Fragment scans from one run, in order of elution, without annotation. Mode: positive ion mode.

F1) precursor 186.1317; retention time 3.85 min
strong (>30%): 186.1286 163.1156 145.1056
medium (5-30%): 182.1219 168.1002 164.1131 140.0669 127.0994 102.0316 99.0639 97.9900 76.0258
weak (<5%): 146.1500 117.0790

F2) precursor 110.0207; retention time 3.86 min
strong (>30%): 110.0193 99.0160 98.0147 83.0009
medium (5-30%): 98.1001

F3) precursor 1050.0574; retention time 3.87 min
strong (>30%): 129.0535
medium (5-30%): 1006.0243 1005.9753 944.0179 885.7443 872.2377 803.0108 761.9797 718.8657 607.3911 582.5366 527.0025 462.1107 130.0554

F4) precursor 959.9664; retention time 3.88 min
strong (>30%): 959.9656
medium (5-30%): 958.0061 932.5815 921.9858 881.7305 878.0091 865.8205 610.6448 599.9446 553.2646 463.1516 412.7723 364.9916 235.1232

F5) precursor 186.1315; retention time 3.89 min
strong (>30%): 186.1307 163.1147 145.1051
medium (5-30%): 181.1216 164.1154 158.1140 146.1082 127.0924 115.0542 111.0576 99.0598
weak (<5%): 145.1593

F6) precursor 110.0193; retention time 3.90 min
strong (>30%): 110.0194
medium (5-30%): 99.9499 99.0114 90.9902 87.0081
weak (<5%): 108.0184 90.0051 89.9565

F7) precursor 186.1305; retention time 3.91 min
strong (>30%): 186.1310 163.1144 145.1049 127.0954
medium (5-30%): 181.1278 168.1019 164.1144 163.0224 146.1046 143.9609 107.0518 101.0536
weak (<5%): 164.9995

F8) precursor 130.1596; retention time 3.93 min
strong (>30%): 130.1617 119.0116
medium (5-30%): 103.5662

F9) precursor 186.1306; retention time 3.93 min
strong (>30%): 186.1298 163.1156 145.1036
medium (5-30%): 181.1272 164.1181 162.0041 155.0568 146.1102 142.1106 127.1218 127.0939
weak (<5%): 178.8962 175.9479 166.9770

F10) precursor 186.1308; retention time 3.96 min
strong (>30%): 186.1313 163.1138 145.1061
medium (5-30%): 172.9545 168.1172 163.1408 146.1079 128.0973 127.0953 93.0447 84.9564
weak (<5%): 167.8935 164.1153 89.9323

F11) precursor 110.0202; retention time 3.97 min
strong (>30%): 110.0212 90.0081 87.0054
medium (5-30%): 99.0340

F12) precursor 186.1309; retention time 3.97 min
strong (>30%): 186.1290 163.1165
medium (5-30%): 181.1225 172.9434 164.1169 149.9172 145.9283 145.1041 143.9813 134.0141 127.0938 117.0718 99.0639
weak (<5%): 97.0480

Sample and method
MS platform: maXis
Run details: run type: blank
Title: skin swabs
Keywords: skin swabs, lesions
Repository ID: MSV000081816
